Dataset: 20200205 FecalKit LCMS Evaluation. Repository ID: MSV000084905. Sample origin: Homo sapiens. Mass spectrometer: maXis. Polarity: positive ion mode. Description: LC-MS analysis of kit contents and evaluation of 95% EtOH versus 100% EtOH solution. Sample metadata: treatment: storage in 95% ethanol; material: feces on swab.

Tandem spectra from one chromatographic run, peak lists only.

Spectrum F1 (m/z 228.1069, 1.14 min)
86.0662, 57.7
100.0471, 4.2
101.0307, 3.1
116.0449, 100.0
117.0492, 2.4
124.0891, 2.5
128.0450, 3.8
140.0853, 6.8
152.0466, 3.5
164.0847, 3.0
165.0343, 2.6
166.0656, 3.7
167.0739, 2.0
168.0822, 7.0
182.0981, 6.8
192.0838, 4.0
210.0955, 78.4
211.0969, 14.4
228.1103, 20.4

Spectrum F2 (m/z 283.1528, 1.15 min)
83.0152, 3.5
86.0655, 2.1
88.9761, 2.4
93.9947, 1.9
101.0331, 5.3
114.0313, 1.9
114.9919, 2.4
126.0325, 1.9
132.0125, 2.1
142.0277, 1.9
149.0945, 2.1
153.0384, 1.9
156.0840, 2.2
160.0532, 1.9
164.0469, 3.3
165.0344, 4.2
165.0777, 3.5
168.9985, 2.2
176.0859, 3.3
178.0712, 1.9
181.0672, 3.0
183.0945, 13.9
184.0984, 2.7
195.1005, 2.1
201.0900, 2.4
224.1274, 2.3
225.9716, 2.0
234.0916, 2.8
244.8063, 2.0
260.0174, 2.1
263.8009, 2.6
264.0424, 2.5
265.1482, 2.7
266.1434, 3.7
267.1213, 3.2
283.1533, 100.0

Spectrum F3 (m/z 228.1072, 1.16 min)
86.0665, 47.2
87.0715, 2.1
100.0472, 4.8
101.0330, 6.1
116.0448, 100.0
117.0495, 6.0
128.0450, 8.4
140.0828, 5.7
152.0503, 2.1
164.0883, 4.8
168.0808, 4.2
182.1018, 3.8
192.0844, 3.9
210.0962, 60.3
211.0968, 7.5
226.0955, 2.4
228.1085, 20.1

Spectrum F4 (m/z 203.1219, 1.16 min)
80.0191, 5.4
83.0192, 5.1
86.0667, 45.0
87.0678, 4.0
110.0339, 4.9
115.9356, 4.3
116.9404, 4.2
117.0351, 5.8
118.0368, 4.2
119.0662, 8.2
130.0660, 8.8
132.0775, 100.0
141.9378, 4.8
146.0390, 5.4
148.0307, 4.2
152.0063, 5.6
156.0508, 4.5
157.1132, 36.5
158.0785, 4.4
160.0078, 4.3
161.0520, 5.1
164.0210, 4.7
166.0953, 5.5
175.1016, 4.3
176.9683, 4.4
181.0820, 7.0
184.0219, 4.5
184.9564, 5.6
186.0366, 4.2
186.1288, 4.5
190.0407, 5.1
192.0152, 5.0
192.0416, 4.8
192.0819, 4.9
201.0500, 6.2
203.1234, 60.4

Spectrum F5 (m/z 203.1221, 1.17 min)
82.0365, 3.7
84.0489, 4.0
86.0671, 30.3
87.0696, 6.1
117.0313, 4.9
120.0544, 5.0
128.9299, 3.9
132.0573, 4.1
132.0782, 100.0
133.0816, 9.4
134.0020, 10.9
139.0522, 6.6
146.0378, 5.0
148.0890, 4.6
157.1117, 52.9
158.0357, 4.7
158.0577, 4.5
158.1078, 7.6
160.0316, 4.4
161.0676, 4.9
162.0067, 4.3
167.0049, 3.8
167.0543, 4.8
176.9651, 4.4
180.0194, 4.4
180.0735, 4.4
183.0046, 11.0
184.0237, 4.9
184.0544, 3.8
184.9831, 4.6
185.0100, 5.0
185.1106, 7.4
185.9870, 4.5
186.0291, 4.0
188.0374, 6.0
203.1231, 57.6

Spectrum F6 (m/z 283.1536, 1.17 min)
81.0036, 1.2
83.0291, 3.5
84.0497, 2.3
101.0324, 4.5
111.0532, 1.2
115.0548, 1.2
131.0086, 1.1
132.0855, 1.4
135.0444, 1.2
136.9789, 1.4
137.1089, 1.3
138.0762, 1.9
162.0763, 1.6
164.0552, 2.5
165.0894, 1.4
170.0372, 1.3
174.0571, 2.7
176.0871, 1.6
180.0459, 1.2
182.0783, 1.3
183.0930, 16.7
184.0488, 1.2
184.1043, 1.5
198.0694, 1.3
227.0986, 1.3
236.1350, 1.2
238.1030, 1.6
240.1168, 1.5
243.1084, 1.3
252.0477, 1.5
261.1026, 1.3
264.1373, 1.3
265.1390, 1.4
270.9571, 1.2
281.1024, 1.8
283.1545, 100.0

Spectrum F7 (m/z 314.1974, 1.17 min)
84.0518, 8.8
86.0657, 11.2
96.0547, 10.2
110.0434, 34.9
112.9661, 8.8
121.0567, 11.4
123.0321, 14.9
129.0840, 12.5
134.0710, 9.0
135.0761, 9.6
156.0561, 22.4
166.0463, 11.2
175.0641, 12.9
181.0558, 9.2
185.0721, 16.9
197.0783, 13.3
209.0093, 9.0
215.0699, 11.6
222.0529, 10.8
228.0163, 9.6
229.1436, 25.5
245.1011, 10.0
249.0643, 10.2
253.1167, 14.9
260.0821, 9.0
268.1955, 11.8
269.1498, 13.1
276.0679, 9.4
279.0919, 9.6
280.1019, 18.0
282.1147, 10.4
287.0887, 12.2
296.0345, 10.2
312.1461, 17.7
312.1774, 19.6
314.1977, 100.0

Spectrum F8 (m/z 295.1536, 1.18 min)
81.0040, 4.1
84.0495, 7.4
86.0667, 82.5
87.0703, 7.9
110.0309, 5.9
111.0164, 4.7
114.0397, 7.3
115.0620, 3.9
116.0440, 6.8
130.0609, 4.8
136.0511, 11.9
139.0139, 4.2
149.0832, 6.7
159.0581, 6.2
165.0333, 7.1
166.0617, 6.4
169.0749, 9.4
173.0379, 3.9
177.0397, 4.1
177.0827, 20.4
182.0643, 16.0
182.1109, 19.1
185.0647, 4.5
187.0645, 5.8
188.1011, 5.3
197.1053, 4.3
206.0719, 3.9
214.0734, 4.6
232.1196, 4.2
236.1279, 4.2
249.1132, 5.3
275.0808, 5.5
276.0870, 4.7
278.0983, 4.9
293.1367, 10.3
295.1527, 100.0

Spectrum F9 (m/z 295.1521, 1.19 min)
84.0160, 2.2
86.0667, 59.6
87.0725, 7.1
101.0324, 3.0
114.0419, 4.1
118.0670, 2.5
120.0415, 2.5
130.0591, 3.2
136.0376, 4.9
149.0863, 3.2
165.0392, 4.3
166.0682, 8.3
177.0829, 4.0
182.0641, 8.4
182.1080, 3.8
183.1132, 2.5
188.0702, 3.0
195.0940, 3.7
196.0939, 2.2
207.0597, 2.2
231.1094, 2.4
233.1139, 3.1
240.0011, 2.3
246.0988, 2.2
248.0905, 2.3
249.1458, 2.8
258.0570, 2.3
261.0773, 2.4
263.1471, 4.0
264.0917, 2.3
268.1023, 2.9
277.0711, 4.2
277.1085, 6.4
278.0998, 4.2
293.1408, 12.2
295.1527, 100.0

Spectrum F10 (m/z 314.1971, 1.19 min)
83.0286, 7.8
84.0505, 9.2
101.0314, 12.4
110.0451, 20.8
114.0182, 6.0
115.0476, 7.0
116.0479, 13.6
128.0467, 6.3
136.0015, 7.3
136.0501, 6.3
140.0641, 8.3
140.0908, 7.5
141.0756, 6.4
154.9973, 7.6
183.1311, 6.0
185.0700, 6.7
190.0666, 9.4
229.1416, 17.1
236.0901, 10.4
243.1266, 9.4
250.0966, 10.1
253.0768, 7.3
253.1029, 16.1
259.1555, 7.2
268.1893, 16.5
269.1432, 6.7
270.1985, 6.4
278.1016, 7.6
287.0599, 10.8
294.1606, 6.1
297.1425, 8.5
299.0699, 6.9
303.1727, 7.8
312.1382, 9.7
312.1794, 11.4
314.1954, 100.0

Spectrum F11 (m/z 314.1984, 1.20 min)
86.0651, 7.9
93.0402, 6.6
110.0449, 17.5
112.0601, 6.3
114.0227, 6.7
116.0129, 7.0
139.0724, 6.6
141.1084, 7.3
150.9835, 6.9
156.0561, 13.1
165.0844, 11.0
178.9930, 7.5
179.0623, 12.2
180.0875, 12.1
182.0304, 6.9
183.0613, 8.3
185.0739, 17.1
197.0801, 6.7
199.0953, 6.3
203.1020, 6.5
211.1197, 8.5
218.0670, 9.5
239.0986, 9.0
246.0179, 6.6
251.1180, 6.6
253.0829, 7.6
268.1849, 38.6
280.1072, 7.6
294.1490, 7.0
295.1313, 14.6
298.0954, 8.3
305.1533, 9.2
312.1072, 9.5
312.1531, 14.5
312.2299, 11.9
314.1963, 100.0

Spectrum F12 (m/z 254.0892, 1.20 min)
84.0512, 8.7
85.0332, 10.4
93.9971, 9.6
112.0152, 23.3
112.0493, 10.1
122.0005, 47.5
123.0419, 12.9
123.0648, 21.2
124.0556, 9.2
129.0757, 24.9
136.0547, 26.1
136.9845, 10.6
140.0164, 29.4
149.0355, 13.4
149.0686, 9.4
150.0695, 15.3
154.0286, 100.0
156.0781, 11.8
158.0998, 10.1
163.0191, 10.6
164.0470, 8.7
168.9940, 9.4
172.9931, 8.9
191.0903, 8.9
207.0484, 8.7
211.0406, 13.2
225.0439, 9.9
227.0283, 10.8
227.1717, 11.3
233.1614, 9.6
234.0391, 11.5
235.1294, 14.6
236.0780, 8.7
237.0641, 16.7
254.0897, 65.6

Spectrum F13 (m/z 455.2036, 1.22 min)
116.0446, 35.1
129.0799, 9.9
155.0704, 11.2
156.0447, 11.2
167.0685, 10.9
180.0406, 9.9
195.0564, 44.8
196.0614, 30.8
204.0095, 12.7
208.0385, 11.2
219.0381, 10.4
223.0530, 100.0
224.0570, 12.4
229.0386, 21.1
252.1659, 14.9
260.0706, 10.2
276.1164, 16.9
287.0450, 10.2
294.0880, 9.9
294.1298, 27.6
318.0764, 22.4
322.1297, 66.7
328.0892, 9.9
334.1705, 9.9
364.1601, 17.7
375.2055, 16.2
411.2159, 11.9
420.9072, 11.9
426.2077, 10.2
437.1173, 15.2
437.1929, 23.1
438.1128, 11.4
446.1680, 9.9
453.1840, 16.9
453.2251, 19.7
455.2075, 21.4

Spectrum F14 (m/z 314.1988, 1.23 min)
110.0440, 34.3
114.0417, 10.7
116.0496, 10.4
126.0663, 7.6
132.0766, 7.5
134.0414, 7.6
134.0740, 7.5
140.0432, 8.0
141.0942, 8.5
151.0619, 11.0
156.0545, 14.4
166.9672, 7.5
167.0225, 7.5
169.0818, 8.7
169.1479, 10.5
174.0718, 11.2
177.1205, 7.5
181.0745, 7.6
185.0368, 8.5
197.0706, 7.5
208.0848, 15.5
212.0936, 11.5
237.0060, 9.2
254.1072, 19.7
255.1080, 12.4
260.0793, 10.0
266.0533, 10.4
266.1050, 8.1
268.1889, 10.4
269.1731, 9.7
270.0569, 9.2
284.1107, 8.0
287.0579, 8.5
293.0942, 8.3
312.1358, 8.1
314.1966, 100.0

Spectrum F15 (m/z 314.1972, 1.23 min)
84.0518, 7.2
110.0455, 10.0
112.0612, 6.6
114.0396, 5.0
116.0439, 9.7
146.0357, 7.0
152.0106, 4.4
153.0383, 4.4
156.0559, 5.2
162.0314, 5.9
169.1229, 4.8
170.0657, 5.6
185.0756, 7.6
188.0539, 5.0
203.0657, 4.2
213.1426, 4.1
221.0751, 5.6
229.1387, 6.1
235.0866, 4.2
236.0735, 10.3
252.0795, 8.0
253.1013, 4.8
254.0908, 11.9
268.1876, 8.6
275.0601, 4.1
277.1162, 5.5
278.0916, 9.6
278.1533, 5.5
289.0415, 4.5
291.1227, 4.3
295.0626, 5.7
297.1147, 4.4
303.0828, 8.5
312.1114, 4.8
312.1573, 5.3
314.1970, 100.0

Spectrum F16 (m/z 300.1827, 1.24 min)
86.0659, 25.8
101.0316, 15.4
104.9909, 13.6
108.0248, 17.8
114.0399, 21.7
116.0455, 13.1
130.0623, 15.1
150.0210, 13.4
150.0681, 15.7
154.1020, 18.4
156.0539, 13.1
163.0496, 14.0
166.0094, 12.8
169.0369, 20.2
169.0752, 47.2
172.0550, 15.7
178.9954, 26.4
189.1080, 16.0
192.0850, 23.7
194.0345, 12.5
202.0696, 21.7
203.1207, 13.1
209.1125, 17.5
210.0960, 16.0
224.0780, 14.8
225.0082, 29.7
229.1418, 97.3
230.1370, 16.6
235.1114, 12.5
239.1101, 12.5
255.0981, 13.6
277.9260, 15.4
281.1450, 16.0
282.1783, 17.2
283.1197, 23.4
300.1819, 100.0

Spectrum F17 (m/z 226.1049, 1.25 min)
81.0408, 6.3
83.0194, 11.0
101.0333, 14.9
107.9867, 8.2
110.0425, 11.6
116.0447, 11.3
123.0177, 7.9
125.0363, 6.1
126.0306, 92.4
129.0786, 8.6
135.9851, 7.3
136.0489, 5.8
136.9044, 6.8
137.0366, 6.6
140.0582, 43.9
152.0587, 10.7
159.9437, 6.1
163.0596, 6.6
163.9257, 7.3
165.0313, 9.9
168.0156, 6.0
179.0392, 7.6
181.0813, 11.3
181.1295, 7.3
182.9838, 5.8
183.9871, 10.8
190.0349, 7.1
190.0766, 8.4
191.0763, 6.6
192.0441, 7.1
198.0790, 6.9
203.0170, 10.2
208.0020, 7.1
208.0918, 100.0
209.1037, 13.4
210.0674, 6.3

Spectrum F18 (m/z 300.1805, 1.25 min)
86.0642, 11.4
110.9762, 10.2
114.0400, 18.5
116.0464, 8.5
136.9114, 10.0
141.0781, 19.1
142.0771, 8.5
145.0057, 8.7
148.9856, 8.5
152.0238, 28.9
160.0553, 9.6
165.9853, 9.4
169.0407, 9.6
169.0772, 38.7
170.0863, 14.1
178.0375, 10.2
181.0767, 10.8
198.0733, 18.3
202.0683, 12.5
208.0107, 9.6
210.1036, 10.6
221.0706, 10.4
224.9987, 14.1
226.0690, 8.7
229.1373, 82.5
230.1427, 29.1
231.9675, 8.7
253.1138, 8.5
253.1660, 11.9
256.1156, 10.2
257.1304, 10.8
273.1087, 9.1
281.1251, 9.1
283.1298, 13.5
298.1876, 13.1
300.1815, 100.0

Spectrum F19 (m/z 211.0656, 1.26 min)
80.0199, 6.8
83.0287, 6.3
84.9298, 15.6
86.0665, 8.1
96.0150, 23.0
110.0354, 7.8
111.0681, 12.7
118.0384, 5.9
120.0530, 8.0
121.0601, 6.2
125.9587, 11.6
129.9991, 6.7
133.0633, 6.0
148.0504, 6.7
149.9396, 6.0
154.0424, 7.8
155.0128, 8.3
161.9827, 5.9
164.1067, 5.9
165.0412, 5.9
165.0644, 10.6
166.0621, 7.2
169.0567, 7.2
170.0774, 6.7
171.0207, 7.2
174.0385, 12.4
177.0204, 6.3
181.9854, 9.0
183.0667, 7.7
189.1079, 7.7
192.0481, 13.4
193.0787, 12.7
195.1581, 5.9
197.1482, 7.5
211.0664, 100.0

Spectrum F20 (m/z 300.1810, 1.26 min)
86.0674, 20.5
88.0128, 16.2
114.0407, 18.5
129.0335, 12.0
152.0242, 17.9
154.1387, 13.7
158.0631, 12.0
161.0842, 12.0
163.0246, 17.1
165.0917, 13.1
169.0841, 20.5
174.0371, 12.5
178.9918, 15.4
179.0977, 12.5
186.1037, 13.1
187.0452, 13.1
202.0676, 40.7
206.0660, 11.7
213.0727, 12.5
218.1026, 15.7
225.0058, 27.9
229.1134, 12.5
229.1403, 100.0
230.1384, 14.2
233.1026, 16.2
240.0775, 14.5
241.1029, 17.7
248.1220, 16.2
248.9997, 12.0
273.0901, 20.5
279.1065, 12.2
283.0640, 28.2
283.1262, 16.5
290.0388, 15.1
294.1369, 12.8
300.1770, 84.0

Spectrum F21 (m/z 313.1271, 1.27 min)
101.0329, 52.5
114.0386, 72.3
130.0649, 39.4
138.0798, 35.0
140.0858, 40.1
142.0767, 39.4
152.0353, 36.5
153.0308, 41.6
169.0821, 59.9
175.0647, 59.1
176.0795, 35.0
180.0830, 54.7
195.0592, 51.8
212.1142, 54.7
215.1204, 87.6
216.1285, 57.6
230.0321, 33.6
232.0809, 33.6
234.0945, 45.3
235.0750, 40.1
236.0731, 59.9
237.0804, 40.1
238.0695, 47.5
241.1143, 46.0
249.0362, 33.6
253.1033, 100.0
254.1003, 60.6
255.0872, 37.2
260.0755, 51.1
265.0959, 35.8
266.0687, 50.4
268.1872, 89.1
288.9146, 40.9
294.1260, 43.8
295.0481, 56.2
311.1379, 90.5

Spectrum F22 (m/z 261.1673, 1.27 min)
86.0624, 17.7
120.0546, 24.0
124.0263, 19.4
128.0442, 37.1
132.0746, 26.2
134.0420, 19.0
135.0640, 18.6
136.0534, 19.0
144.0826, 18.6
145.0759, 30.8
159.0646, 19.8
160.0555, 19.8
160.0727, 20.7
163.0872, 27.8
166.0676, 19.4
184.0135, 19.4
187.0493, 29.1
188.0528, 21.1
204.0514, 36.3
205.0594, 23.6
205.8743, 19.8
215.0718, 22.8
223.0039, 19.0
223.0512, 17.7
230.0057, 23.2
238.1276, 19.4
240.0043, 32.5
242.0972, 21.1
242.1825, 17.7
244.0515, 24.5
244.1593, 32.5
245.1122, 28.7
246.0575, 17.3
249.0277, 36.3
255.0964, 18.1
261.1656, 100.0

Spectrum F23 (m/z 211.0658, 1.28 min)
85.0771, 4.0
86.0117, 4.3
86.0715, 4.6
96.0176, 6.7
98.0376, 3.8
100.0209, 4.9
109.0434, 4.6
121.0562, 5.2
125.9616, 4.0
129.0352, 4.8
134.0683, 5.2
134.9746, 4.4
135.0157, 4.0
140.0810, 4.1
143.9797, 3.7
154.0405, 11.6
167.0771, 3.8
176.0931, 3.9
179.0277, 5.4
180.0506, 4.3
182.8941, 4.0
183.0711, 6.5
184.0997, 4.6
185.0825, 4.3
188.0949, 3.8
191.1031, 4.7
192.0130, 4.2
192.0466, 5.5
193.0356, 5.8
193.0850, 5.0
196.0450, 8.0
196.1013, 4.2
201.0715, 6.8
204.0429, 3.9
209.1374, 4.0
211.0677, 100.0

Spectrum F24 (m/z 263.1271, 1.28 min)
82.0347, 12.8
86.0674, 65.5
107.0222, 14.6
118.9866, 11.3
120.0568, 15.3
128.0535, 12.0
133.0395, 9.7
134.0768, 9.7
136.0540, 15.3
136.9934, 10.2
141.0830, 11.3
145.0687, 9.7
148.0503, 10.0
149.0502, 10.0
150.0373, 33.5
156.0585, 21.5
159.0733, 11.3
160.0521, 14.8
161.0651, 11.3
164.0441, 22.5
165.0210, 10.5
165.0873, 13.3
174.0910, 11.8
183.0546, 10.2
187.1271, 10.5
190.0677, 23.0
195.0975, 11.5
204.1087, 9.7
226.1469, 11.0
233.0371, 10.7
244.1052, 12.0
246.0609, 10.0
247.0086, 11.3
247.0256, 9.7
249.1472, 9.7
263.1292, 100.0

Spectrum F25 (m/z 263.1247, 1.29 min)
86.0659, 39.1
97.9561, 6.4
101.0346, 10.0
119.0239, 8.5
130.0280, 6.7
136.0504, 25.0
137.0528, 8.8
144.0994, 6.4
145.0748, 12.8
148.0555, 6.4
150.0385, 10.7
151.0373, 7.0
156.0857, 6.4
165.0662, 6.4
180.0837, 7.6
187.0220, 6.5
192.0823, 7.9
204.0042, 6.4
204.0917, 7.9
209.0876, 8.2
211.0318, 10.8
215.0285, 13.4
217.0346, 7.6
217.0763, 10.8
217.1079, 6.4
220.1009, 8.8
221.0463, 8.4
222.9964, 10.2
227.1445, 8.5
236.0372, 8.5
244.1008, 10.4
245.0781, 9.0
247.1054, 7.2
251.9915, 7.2
261.0558, 9.3
263.1259, 100.0

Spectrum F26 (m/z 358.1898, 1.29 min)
84.0133, 15.3
84.0504, 13.0
86.0673, 36.3
114.0419, 13.0
132.0777, 100.0
133.0358, 12.5
140.0540, 14.8
144.1322, 13.5
147.0927, 18.9
168.0304, 12.5
181.0793, 40.4
182.0880, 17.9
185.1265, 11.5
185.1455, 14.3
197.0902, 15.3
200.0244, 12.8
200.1087, 14.6
208.0897, 15.9
209.0728, 70.3
210.0743, 16.1
215.1173, 19.7
220.0981, 13.8
223.0899, 12.3
229.1381, 22.0
231.0995, 12.0
243.0831, 12.3
243.1199, 22.5
311.0240, 13.5
311.1364, 20.5
314.1342, 12.8
323.0769, 17.1
339.1933, 35.5
340.1769, 53.7
350.1811, 12.5
356.1492, 28.1
356.1901, 24.5

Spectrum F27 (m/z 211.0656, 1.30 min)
84.9294, 8.2
86.0294, 5.1
86.0691, 4.3
96.0164, 7.1
103.0129, 5.0
106.0380, 4.4
108.0543, 5.7
110.0002, 4.9
118.0506, 6.2
121.0410, 4.2
125.9635, 21.1
126.0407, 8.1
138.0674, 4.5
138.9434, 5.0
140.0557, 4.0
143.9754, 11.5
144.0403, 5.5
147.0173, 4.0
148.0697, 4.8
149.0864, 4.0
151.0660, 7.2
152.8886, 5.2
154.0412, 35.0
158.0103, 4.6
165.0324, 9.0
165.0842, 5.5
167.1019, 4.0
175.0340, 4.6
177.0466, 4.8
177.9974, 4.0
188.0846, 5.3
192.0916, 4.6
193.0913, 6.3
196.0403, 23.3
198.1088, 5.1
211.0654, 100.0

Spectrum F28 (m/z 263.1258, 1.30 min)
86.0670, 16.6
104.0251, 13.0
108.0199, 9.5
124.9961, 11.2
127.0165, 9.8
136.0513, 41.1
145.0545, 16.6
148.0519, 10.8
150.0353, 21.0
152.0022, 9.0
152.0289, 8.8
163.0550, 15.6
165.0168, 8.8
166.0680, 12.2
171.0670, 9.8
175.0759, 8.8
186.0710, 11.0
191.0238, 13.2
218.0509, 11.5
221.0531, 9.5
223.0091, 9.0
228.0250, 10.0
228.0460, 14.7
229.0334, 9.5
229.0854, 10.0
231.0548, 12.5
232.0669, 10.0
234.1283, 9.0
240.1315, 15.6
241.1222, 10.0
243.1242, 12.7
244.0932, 19.8
247.0920, 13.7
252.0843, 9.0
257.0258, 11.0
263.1250, 100.0

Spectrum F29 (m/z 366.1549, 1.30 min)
86.0658, 11.9
114.0012, 8.3
130.0656, 8.1
132.0378, 8.7
142.0265, 15.5
150.0438, 8.5
174.0988, 12.5
176.0983, 12.5
181.0358, 10.4
181.0539, 8.9
197.1103, 14.9
205.1117, 10.4
216.0943, 11.7
217.0957, 10.6
218.0738, 12.1
230.0924, 8.5
232.0880, 9.1
241.1399, 9.1
241.1558, 9.6
254.0583, 9.1
255.0521, 8.9
270.0786, 9.6
278.1070, 11.3
279.1029, 8.5
294.0663, 8.3
303.1243, 15.1
320.0852, 8.5
320.1609, 12.8
328.1143, 14.9
336.1122, 9.1
351.1482, 12.3
352.1245, 10.4
357.0733, 10.0
364.0513, 11.5
364.1772, 43.4
366.1568, 100.0

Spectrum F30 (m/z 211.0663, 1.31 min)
83.0323, 3.3
84.0516, 3.6
84.9296, 14.7
96.0158, 26.8
101.0322, 3.6
122.0388, 8.0
123.0641, 4.4
125.9605, 6.4
126.0275, 3.4
126.0433, 6.5
127.0645, 4.3
133.0021, 3.5
133.9111, 4.6
136.0615, 3.5
137.0198, 4.6
138.9425, 3.5
139.0148, 6.7
140.0579, 4.1
151.0302, 4.5
154.0366, 14.3
158.9410, 3.4
158.9676, 3.8
163.9923, 3.4
164.0603, 3.9
166.0858, 5.2
187.1180, 3.4
188.0974, 3.8
189.0982, 3.9
192.0837, 3.3
195.0461, 6.0
196.0394, 12.1
198.0326, 3.6
200.0329, 6.9
206.0908, 3.6
209.1142, 9.7
211.0672, 100.0
